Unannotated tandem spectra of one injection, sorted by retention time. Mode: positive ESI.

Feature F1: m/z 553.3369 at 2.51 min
m/z 74.0971 / 10000, 120.0343 / 544, 241.7512 / 538, 257.7791 / 561, 327.2011 / 1392, 400.2890 / 1638

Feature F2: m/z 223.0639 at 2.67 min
m/z 62.0191 / 2747, 73.0471 / 2275, 155.9750 / 2048, 174.9543 / 2629, 177.9565 / 3582, 190.9853 / 3811, 192.9648 / 10000, 207.0297 / 1891, 209.0118 / 2949, 223.0639 / 6587

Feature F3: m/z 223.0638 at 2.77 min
m/z 73.0293 / 3840, 73.0472 / 4180, 91.0577 / 4114, 131.0683 / 3120, 145.8537 / 3545, 155.9752 / 10000, 174.9537 / 4922, 176.9818 / 4285, 177.9568 / 5986, 190.9851 / 5117, 192.9645 / 8857, 200.9718 / 5811, 219.0164 / 4170, 223.0648 / 8125

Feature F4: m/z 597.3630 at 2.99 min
m/z 57.0705 / 523, 74.0971 / 10000, 133.0866 / 413, 239.1285 / 329, 371.2252 / 1167, 444.3163 / 1252, 448.0828 / 366

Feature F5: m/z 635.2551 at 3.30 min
m/z 55.9812 / 311, 186.0502 / 4934, 212.0295 / 4956, 213.0335 / 347, 230.0399 / 10000, 231.0434 / 490, 296.1235 / 325, 303.3238 / 665, 327.0790 / 435, 340.1131 / 9385, 341.1158 / 1106

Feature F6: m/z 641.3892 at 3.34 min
m/z 57.0706 / 507, 74.0970 / 10000, 89.0602 / 609, 133.0855 / 538, 415.2537 / 1053, 488.3428 / 1085

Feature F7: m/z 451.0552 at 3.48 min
m/z 68.0292 / 808, 250.9967 / 1125, 301.0302 / 1611, 314.9920 / 1463, 350.0613 / 1502, 354.0556 / 2392, 366.0388 / 1767, 384.0501 / 3795, 393.2092 / 10000, 394.2118 / 1074, 402.0586 / 2374, 416.0394 / 1738

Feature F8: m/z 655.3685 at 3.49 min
m/z 57.0705 / 651, 74.0971 / 10000, 163.8999 / 396, 169.0384 / 396, 175.7843 / 446, 216.7733 / 1401, 216.8000 / 1556, 224.7687 / 433, 303.3250 / 921, 316.0238 / 489, 332.6936 / 399, 429.2375 / 465, 436.4958 / 444, 502.3206 / 712

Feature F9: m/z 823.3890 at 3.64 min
m/z 144.0810 / 3237, 212.1280 / 1542, 355.2017 / 10000, 356.2041 / 1571

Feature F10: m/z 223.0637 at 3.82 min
m/z 52.0008 / 2971, 73.0474 / 4304, 144.9967 / 3965, 155.9746 / 10000, 158.9772 / 4016, 177.9564 / 5952, 200.1751 / 2888, 200.9731 / 5444, 201.0243 / 3613, 207.0330 / 3188, 209.0101 / 3425, 218.7532 / 5762, 218.7774 / 6973, 223.0643 / 6509

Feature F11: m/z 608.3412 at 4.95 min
m/z 88.0764 / 652, 89.0602 / 1399, 89.9125 / 543, 133.0855 / 538, 274.2387 / 513, 417.2231 / 1259, 435.2406 / 555, 486.6766 / 490, 608.3405 / 10000

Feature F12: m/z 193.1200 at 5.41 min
m/z 58.0659 / 1348, 59.9574 / 489, 105.0699 / 450, 116.9668 / 507, 118.9632 / 929, 133.0651 / 637, 135.0440 / 4556, 141.9698 / 919, 141.9806 / 782, 169.9747 / 1483, 169.9935 / 429, 170.9729 / 903, 170.9976 / 560, 193.1201 / 10000

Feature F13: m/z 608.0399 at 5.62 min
m/z 234.9684 / 433, 288.9778 / 588, 299.0001 / 935, 311.0001 / 8740, 312.0038 / 868, 312.9791 / 3855, 326.9951 / 10000, 327.9991 / 839, 330.9899 / 7280, 331.9918 / 495, 354.0017 / 373, 354.9898 / 9214, 355.9932 / 1136, 358.9846 / 885

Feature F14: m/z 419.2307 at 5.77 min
m/z 57.0706 / 1700, 71.0862 / 1211, 74.0970 / 10000, 85.1016 / 640, 149.0235 / 1113, 346.1415 / 676

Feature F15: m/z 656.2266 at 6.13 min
m/z 206.0602 / 1364, 207.0682 / 5371, 222.1151 / 1691, 277.0159 / 1348, 287.9829 / 2224, 291.1702 / 2451, 302.0376 / 1207, 303.0321 / 10000, 305.0106 / 5107, 347.0578 / 1121, 348.0529 / 8906, 357.0419 / 1379, 385.0371 / 3328, 428.0793 / 1192

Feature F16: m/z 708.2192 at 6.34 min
m/z 248.0943 / 639, 303.1688 / 776, 325.0139 / 1127, 327.0119 / 942, 328.0162 / 864, 329.0110 / 7012, 330.0136 / 712, 331.1616 / 1462, 368.0196 / 1340, 398.0471 / 1249, 399.0496 / 1589, 400.0456 / 10000, 401.0491 / 1233, 676.1940 / 573

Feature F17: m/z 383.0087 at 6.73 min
m/z 74.0969 / 709, 216.7995 / 307, 313.9875 / 1714, 315.0425 / 695, 341.9818 / 2810, 342.9874 / 535, 355.9605 / 4473, 356.9626 / 458, 359.0356 / 340, 359.9927 / 10000, 360.0421 / 649, 360.9949 / 905, 383.0124 / 521

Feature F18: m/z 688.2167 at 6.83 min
m/z 118.0995 / 606, 171.1915 / 624, 203.8425 / 626, 237.1022 / 782, 238.1094 / 1512, 259.9894 / 803, 298.1105 / 630, 300.0207 / 621, 301.0159 / 2329, 303.3279 / 623, 317.0321 / 936, 318.0308 / 1694, 319.0272 / 10000, 320.0295 / 892

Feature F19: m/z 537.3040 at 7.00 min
m/z 55.9621 / 435, 57.0143 / 428, 74.0969 / 704, 106.1409 / 486, 138.9740 / 437, 221.1190 / 1102, 243.0263 / 437, 297.7348 / 444, 365.7835 / 480, 372.7421 / 492, 375.2142 / 928, 393.2249 / 7969, 394.2296 / 641, 537.3035 / 10000

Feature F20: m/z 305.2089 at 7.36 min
m/z 227.8938 / 316, 301.0534 / 323, 303.3263 / 652, 305.2086 / 10000

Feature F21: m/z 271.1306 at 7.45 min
m/z 243.0660 / 266, 254.2465 / 651, 271.1292 / 10000

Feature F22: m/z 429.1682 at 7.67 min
m/z 57.0706 / 1238, 69.0341 / 637, 74.0971 / 10000, 75.1004 / 1057, 165.0546 / 651, 217.0077 / 637, 287.0493 / 319, 355.0785 / 493

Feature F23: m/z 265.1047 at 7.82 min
m/z 81.0707 / 973, 95.0863 / 1041, 107.0860 / 1062, 119.0857 / 1064, 143.0854 / 903, 145.1018 / 1445, 173.0957 / 1238, 185.1328 / 2786, 189.1271 / 1533, 195.1174 / 1086, 203.1437 / 1142, 217.9774 / 2607, 231.1382 / 1818, 265.1052 / 10000

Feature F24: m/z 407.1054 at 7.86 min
m/z 69.9672 / 411, 90.9772 / 10000, 120.0862 / 426, 130.0866 / 448, 158.9637 / 1648, 159.9983 / 4060, 206.8197 / 523, 224.1799 / 782, 271.1306 / 7749, 302.0580 / 988

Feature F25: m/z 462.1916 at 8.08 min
m/z 57.0706 / 944, 74.0971 / 10000, 107.0496 / 1656, 255.0652 / 7251, 256.0696 / 502, 389.1020 / 6899, 390.1052 / 932

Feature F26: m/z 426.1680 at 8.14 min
m/z 57.0706 / 1025, 74.0970 / 10000, 218.0727 / 334, 255.0417 / 4351, 335.0671 / 587, 353.0786 / 1326

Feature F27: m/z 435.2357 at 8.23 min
m/z 71.0860 / 517, 71.9119 / 369, 74.0970 / 1254, 117.1411 / 358, 149.0222 / 469, 382.1671 / 370, 411.9536 / 366, 435.2353 / 10000

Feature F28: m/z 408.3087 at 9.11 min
m/z 57.0706 / 227, 74.0971 / 1284, 322.9971 / 214, 356.0868 / 203, 408.3085 / 10000

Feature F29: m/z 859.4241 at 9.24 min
m/z 285.0804 / 545, 303.3166 / 1512, 449.1927 / 10000, 450.1974 / 1328, 606.6221 / 514

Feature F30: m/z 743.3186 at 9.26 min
m/z 89.0601 / 407, 294.1442 / 563, 405.2112 / 729, 406.2128 / 696, 407.1676 / 955, 474.2010 / 357, 476.1954 / 459, 585.2853 / 1012, 600.2617 / 382, 601.2570 / 359, 631.2886 / 567, 646.2625 / 1008, 647.2640 / 432, 743.3158 / 10000

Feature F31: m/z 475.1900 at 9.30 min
m/z 74.0969 / 1281, 88.0769 / 475, 475.1909 / 10000

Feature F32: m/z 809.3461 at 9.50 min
m/z 121.0648 / 771, 174.0506 / 765, 232.9766 / 618, 319.1879 / 2377, 337.0550 / 3721, 377.1483 / 604, 380.0743 / 594, 405.2132 / 2445, 474.1976 / 782, 584.2828 / 1531, 630.2913 / 1522, 741.3593 / 10000, 742.3574 / 2793, 778.2982 / 1129

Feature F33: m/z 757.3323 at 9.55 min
m/z 219.0253 / 164, 310.1173 / 125, 379.1385 / 109, 421.1846 / 1135, 422.1865 / 106, 490.2095 / 545, 491.2086 / 108, 557.2198 / 101, 600.2582 / 363, 601.2646 / 122, 646.2640 / 1025, 647.2711 / 196, 729.3376 / 155, 757.3326 / 10000

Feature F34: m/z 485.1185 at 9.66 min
m/z 57.0706 / 1034, 74.0971 / 10000, 75.1004 / 511, 89.0600 / 447, 90.9772 / 3665, 133.0857 / 303, 218.0026 / 1186, 303.3225 / 422, 417.1305 / 1997

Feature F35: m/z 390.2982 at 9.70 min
m/z 57.0707 / 201, 69.9533 / 208, 74.0972 / 1476, 101.0911 / 202, 185.8872 / 231, 357.8483 / 228, 372.2823 / 280, 390.3008 / 10000

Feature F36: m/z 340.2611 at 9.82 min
m/z 57.0706 / 1114, 74.0970 / 10000, 98.9846 / 4272, 155.0467 / 333

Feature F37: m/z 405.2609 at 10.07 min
m/z 57.0706 / 593, 74.0969 / 1589, 113.9073 / 456, 405.2614 / 10000

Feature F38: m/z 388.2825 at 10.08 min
m/z 57.0708 / 296, 74.0969 / 976, 89.0607 / 305, 95.0862 / 228, 184.8891 / 2092, 252.8773 / 684, 303.3400 / 295, 351.9909 / 268, 388.2834 / 10000

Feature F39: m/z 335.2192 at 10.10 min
m/z 55.0543 / 480, 58.9939 / 482, 67.0547 / 626, 69.0703 / 511, 74.0969 / 738, 81.0706 / 588, 89.0600 / 462, 168.0801 / 452, 228.1034 / 491, 303.3364 / 1296, 335.2189 / 10000

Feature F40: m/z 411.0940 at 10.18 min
m/z 57.0706 / 312, 74.0970 / 1010, 89.0600 / 332, 90.0757 / 237, 122.0381 / 255, 124.8947 / 255, 303.3307 / 447, 312.9980 / 315, 314.9964 / 586, 343.2217 / 2153, 411.0938 / 10000

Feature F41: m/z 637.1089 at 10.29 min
m/z 62.9824 / 2534, 158.0554 / 674, 174.0503 / 10000, 202.0458 / 643, 213.0372 / 5586, 214.0449 / 4541, 230.0420 / 531, 303.3361 / 601, 342.0924 / 1074, 397.2357 / 705, 429.2601 / 1769, 430.2657 / 709, 457.2553 / 544, 637.1096 / 3337

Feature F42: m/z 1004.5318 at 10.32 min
m/z 174.0503 / 1600, 209.0421 / 1620, 213.0373 / 1598, 214.0450 / 1838, 345.2033 / 1131, 381.2410 / 972, 397.2349 / 3059, 409.2350 / 2722, 427.2465 / 1035, 429.2608 / 2803, 453.2258 / 978, 636.3127 / 2122, 936.5443 / 10000, 937.5467 / 4175

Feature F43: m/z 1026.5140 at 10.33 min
m/z 131.0081 / 519, 172.0344 / 559, 174.0503 / 2000, 202.0454 / 1580, 213.0376 / 1261, 214.0450 / 1725, 397.2350 / 10000, 398.2382 / 1772, 419.2161 / 2206, 429.2610 / 3201, 430.2647 / 625, 451.2440 / 1046, 596.3201 / 500, 636.3118 / 2106

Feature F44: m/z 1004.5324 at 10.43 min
m/z 174.0499 / 2673, 202.0453 / 1334, 209.0424 / 1493, 213.0372 / 2345, 214.0447 / 2546, 345.2042 / 1179, 397.2350 / 3782, 409.2348 / 2737, 427.2456 / 1066, 429.2613 / 3345, 453.2257 / 1014, 636.3111 / 3240, 936.5457 / 10000, 937.5480 / 3816

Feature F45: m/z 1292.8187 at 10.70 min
m/z 136.0876 / 450, 575.3907 / 363, 646.4277 / 443, 1084.7480 / 1238, 1085.7532 / 555, 1112.7413 / 2659, 1113.7443 / 923, 1134.7249 / 3777, 1135.7269 / 1658, 1196.8374 / 489, 1206.8179 / 621, 1207.8237 / 380, 1224.8312 / 10000, 1225.8341 / 4346

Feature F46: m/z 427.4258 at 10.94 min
m/z 57.0706 / 1455, 74.0971 / 10000, 75.0465 / 307

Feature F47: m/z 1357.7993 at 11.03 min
m/z 447.2716 / 925, 465.2823 / 782, 487.3032 / 348, 567.3660 / 345, 661.3920 / 3882, 662.3958 / 839, 679.4025 / 10000, 680.4060 / 2256

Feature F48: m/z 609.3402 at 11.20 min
m/z 57.0707 / 307, 74.0970 / 1731, 162.1012 / 209, 167.9657 / 205, 609.3394 / 10000

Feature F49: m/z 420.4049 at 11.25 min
m/z 57.0706 / 1362, 71.0862 / 967, 74.0970 / 10000, 149.0233 / 563, 217.8871 / 1497

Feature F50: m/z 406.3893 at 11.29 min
m/z 57.0707 / 1055, 74.0970 / 10000, 75.1006 / 532, 92.0257 / 368, 97.1108 / 405, 360.3246 / 1423, 395.9961 / 382

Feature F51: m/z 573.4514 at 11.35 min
m/z 57.0704 / 574, 74.0970 / 10000, 89.0604 / 349, 217.2269 / 1593, 303.3168 / 478

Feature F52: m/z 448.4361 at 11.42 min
m/z 57.0707 / 895, 74.0971 / 10000, 89.0605 / 372, 303.3150 / 337, 369.2975 / 2307

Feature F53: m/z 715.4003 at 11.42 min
m/z 62.9824 / 179, 133.0239 / 115, 143.0444 / 182, 147.0394 / 117, 187.0342 / 279, 219.0607 / 153, 407.2408 / 115, 461.2879 / 157, 479.2978 / 698, 501.3263 / 494, 679.3785 / 175, 697.3898 / 1421, 698.3936 / 385, 715.4000 / 10000

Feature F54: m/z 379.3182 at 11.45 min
m/z 53.9423 / 339, 74.0970 / 529, 379.3177 / 10000

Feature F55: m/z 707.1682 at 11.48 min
m/z 91.0575 / 1014, 303.3105 / 792, 303.3430 / 1107, 707.1701 / 10000

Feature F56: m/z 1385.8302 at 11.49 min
m/z 461.2872 / 1002, 479.2976 / 762, 501.3185 / 345, 581.3806 / 326, 675.4075 / 3779, 676.4110 / 866, 693.4178 / 10000, 694.4212 / 2231

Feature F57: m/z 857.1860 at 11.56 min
m/z 74.0970 / 611, 85.0768 / 691, 90.9770 / 672, 365.9963 / 781, 524.1137 / 635, 857.1855 / 10000

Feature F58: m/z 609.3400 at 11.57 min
m/z 64.9780 / 1204, 68.0722 / 333, 69.9868 / 326, 73.0476 / 463, 74.0968 / 1144, 80.1066 / 313, 90.9771 / 439, 132.9870 / 536, 200.9523 / 370, 231.8089 / 354, 285.0104 / 478, 457.3488 / 1503, 609.3391 / 10000

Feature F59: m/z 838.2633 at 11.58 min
m/z 90.9771 / 4690, 158.9640 / 4485, 226.9517 / 10000, 346.0292 / 4849, 353.0011 / 3794, 354.0076 / 1942, 362.9262 / 1652, 368.0121 / 6465, 472.0728 / 1603, 546.1082 / 2073, 558.1112 / 3633, 618.1347 / 3098, 738.2454 / 2561, 770.2692 / 1985

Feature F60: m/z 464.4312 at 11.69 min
m/z 57.0706 / 1024, 74.0970 / 10000, 90.9773 / 332, 218.2508 / 1011, 293.3613 / 336, 303.3227 / 310

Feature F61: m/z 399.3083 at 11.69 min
m/z 64.9781 / 244, 74.0970 / 1493, 182.0806 / 271, 220.1302 / 273, 303.3104 / 345, 303.3419 / 430, 305.9359 / 228, 311.2946 / 334, 349.0403 / 266, 399.3094 / 10000

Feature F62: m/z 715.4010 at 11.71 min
m/z 57.0705 / 693, 64.9779 / 936, 74.0970 / 1945, 78.0187 / 378, 147.8945 / 404, 185.0811 / 572, 303.3139 / 636, 320.9915 / 406, 443.3078 / 779, 483.0698 / 431, 541.5364 / 475, 686.8126 / 426, 697.3848 / 1134, 715.3996 / 10000

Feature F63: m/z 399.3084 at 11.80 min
m/z 57.0706 / 293, 74.0972 / 1469, 127.0758 / 281, 208.8197 / 218, 284.0244 / 233, 303.3386 / 282, 311.2948 / 680, 350.1938 / 238, 399.3093 / 10000

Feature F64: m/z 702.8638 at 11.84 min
m/z 90.9772 / 7476, 158.9642 / 6533, 159.9977 / 334, 226.9516 / 10000, 362.9258 / 596

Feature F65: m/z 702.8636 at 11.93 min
m/z 90.9771 / 6621, 158.9641 / 5874, 159.9978 / 327, 226.9515 / 10000, 362.9261 / 632

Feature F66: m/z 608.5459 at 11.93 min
m/z 57.0706 / 907, 64.9781 / 1229, 74.0971 / 10000, 90.9770 / 670, 132.9872 / 529, 200.9512 / 406, 217.0660 / 1224

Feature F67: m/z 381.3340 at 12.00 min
m/z 74.0970 / 1245, 90.9772 / 731, 134.9895 / 501, 298.3597 / 460, 303.3207 / 1065, 303.3546 / 499, 381.3340 / 10000

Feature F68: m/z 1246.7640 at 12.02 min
m/z 90.9771 / 2578, 158.9641 / 3401, 159.9981 / 334, 226.9515 / 10000, 294.9393 / 511, 362.9261 / 3071, 430.9138 / 3169, 498.8968 / 945, 566.8895 / 432

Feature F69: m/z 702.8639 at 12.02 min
m/z 90.9771 / 7065, 158.9641 / 6104, 159.9979 / 370, 226.9515 / 10000, 362.9266 / 543

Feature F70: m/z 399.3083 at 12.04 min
m/z 54.9424 / 229, 74.0970 / 2305, 103.1144 / 236, 130.0340 / 225, 142.1220 / 260, 284.2939 / 260, 311.2965 / 296, 399.3093 / 10000

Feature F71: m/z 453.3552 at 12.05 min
m/z 64.9779 / 475, 74.0971 / 1407, 89.0602 / 673, 90.9775 / 347, 114.1035 / 303, 182.9911 / 289, 205.0892 / 298, 227.8788 / 313, 303.3155 / 809, 453.3550 / 10000

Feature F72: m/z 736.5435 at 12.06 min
m/z 57.0704 / 1135, 64.9781 / 467, 74.0970 / 10000, 90.9772 / 1132, 158.9642 / 633, 226.9514 / 862, 383.1401 / 337, 439.2055 / 349, 495.2659 / 854, 551.3275 / 493, 607.3961 / 337

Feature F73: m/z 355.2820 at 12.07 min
m/z 64.9782 / 679, 74.0971 / 1547, 82.9452 / 515, 90.9769 / 629, 121.0116 / 359, 261.7682 / 424, 261.9934 / 392, 303.3267 / 544, 355.2823 / 10000

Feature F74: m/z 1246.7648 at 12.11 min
m/z 90.9771 / 2140, 158.9642 / 3367, 226.9516 / 10000, 294.9384 / 461, 362.9260 / 2830, 430.9146 / 3022, 498.8994 / 909, 566.8868 / 585

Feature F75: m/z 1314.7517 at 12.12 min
m/z 90.9772 / 1737, 158.9642 / 3025, 159.9975 / 311, 216.8072 / 411, 216.8329 / 789, 226.9516 / 10000, 294.9384 / 532, 362.9263 / 2761, 430.9136 / 3362, 498.9024 / 1243, 566.8890 / 822, 634.8741 / 355

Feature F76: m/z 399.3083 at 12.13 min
m/z 57.0705 / 349, 74.0970 / 1726, 303.3136 / 626, 399.3091 / 10000

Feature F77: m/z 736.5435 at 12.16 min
m/z 57.0704 / 1484, 64.9781 / 637, 74.0970 / 10000, 90.9772 / 1549, 158.9641 / 1077, 158.9970 / 305, 226.9516 / 1195, 303.3398 / 457, 383.1390 / 410, 439.2022 / 409, 495.2663 / 833, 551.3278 / 340

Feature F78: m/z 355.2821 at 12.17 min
m/z 64.9778 / 566, 74.0971 / 2200, 74.9333 / 439, 82.9453 / 927, 106.1441 / 384, 219.7435 / 726, 219.7675 / 744, 221.8493 / 439, 242.9537 / 499, 355.2828 / 10000

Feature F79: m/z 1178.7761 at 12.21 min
m/z 90.9771 / 2554, 158.9642 / 3562, 226.9516 / 10000, 294.9391 / 503, 303.3336 / 591, 362.9259 / 2969, 430.9141 / 2725, 498.9057 / 549, 566.8873 / 485

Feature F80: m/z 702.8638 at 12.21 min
m/z 90.9771 / 6367, 158.9641 / 5947, 226.9515 / 10000, 362.9272 / 495

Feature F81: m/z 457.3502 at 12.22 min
m/z 64.9783 / 295, 74.0971 / 1203, 120.9666 / 862, 171.0141 / 622, 172.0142 / 286, 184.8896 / 787, 184.9800 / 530, 197.0673 / 338, 233.0925 / 416, 252.8772 / 338, 303.3209 / 324, 345.2141 / 336, 420.3475 / 344, 457.3513 / 10000

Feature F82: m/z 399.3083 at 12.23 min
m/z 56.0138 / 208, 57.0706 / 203, 64.9780 / 268, 74.0970 / 1316, 77.9556 / 201, 106.9692 / 217, 243.1378 / 218, 311.2949 / 390, 399.3088 / 10000

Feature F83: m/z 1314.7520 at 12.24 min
m/z 90.9772 / 1803, 158.9641 / 3206, 220.7686 / 400, 226.9516 / 10000, 294.9383 / 554, 362.9262 / 2729, 430.9135 / 3352, 498.9019 / 1052, 566.8906 / 760

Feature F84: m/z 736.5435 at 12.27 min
m/z 57.0705 / 1213, 64.9780 / 737, 74.0970 / 10000, 75.1006 / 305, 90.9770 / 2006, 158.9643 / 1122, 216.7860 / 2260, 226.9512 / 1779, 303.3368 / 634, 383.1419 / 405, 439.2075 / 422, 495.2659 / 799, 554.6882 / 351

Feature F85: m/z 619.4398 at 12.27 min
m/z 57.9442 / 340, 64.9781 / 1282, 74.0971 / 1070, 136.1286 / 301, 277.7868 / 356, 437.2345 / 431, 447.8141 / 365, 619.4401 / 10000

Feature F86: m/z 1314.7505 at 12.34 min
m/z 90.9771 / 1833, 158.9643 / 3127, 220.1865 / 349, 226.9516 / 10000, 294.9395 / 559, 362.9264 / 2888, 430.9137 / 3306, 498.9022 / 1208, 566.8866 / 828

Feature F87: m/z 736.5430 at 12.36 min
m/z 57.0706 / 1096, 64.9784 / 492, 74.0971 / 10000, 90.9773 / 1556, 158.9640 / 833, 226.9510 / 1641, 303.3406 / 542, 439.2041 / 717, 495.2646 / 705, 551.3262 / 427

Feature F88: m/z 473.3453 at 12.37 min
m/z 64.9781 / 1116, 74.0971 / 1261, 86.9639 / 255, 90.9771 / 330, 101.9049 / 278, 132.9873 / 981, 200.9527 / 501, 213.8189 / 277, 236.2072 / 299, 398.8039 / 284, 473.3453 / 10000

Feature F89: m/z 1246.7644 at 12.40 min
m/z 90.9772 / 2095, 158.9641 / 3076, 226.9516 / 10000, 227.9555 / 367, 294.9386 / 608, 362.9265 / 2864, 430.9143 / 3301, 498.9001 / 934, 566.8889 / 536

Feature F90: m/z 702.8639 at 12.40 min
m/z 90.9771 / 6982, 158.9642 / 6143, 226.9516 / 10000, 362.9264 / 538

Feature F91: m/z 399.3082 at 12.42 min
m/z 57.0707 / 196, 63.9484 / 216, 64.9780 / 248, 74.0971 / 1094, 148.0118 / 212, 355.6764 / 231, 393.4256 / 236, 399.3090 / 10000

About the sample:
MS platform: Q Exactive HF
Preparation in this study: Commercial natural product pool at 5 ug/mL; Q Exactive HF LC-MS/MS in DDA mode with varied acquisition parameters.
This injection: material: commercial natural products pool; dose: 5 ug/mL; method: DDA, isolation window setting 2
Study: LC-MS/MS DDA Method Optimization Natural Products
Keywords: Natural compounds, Parameters, DDA
MassIVE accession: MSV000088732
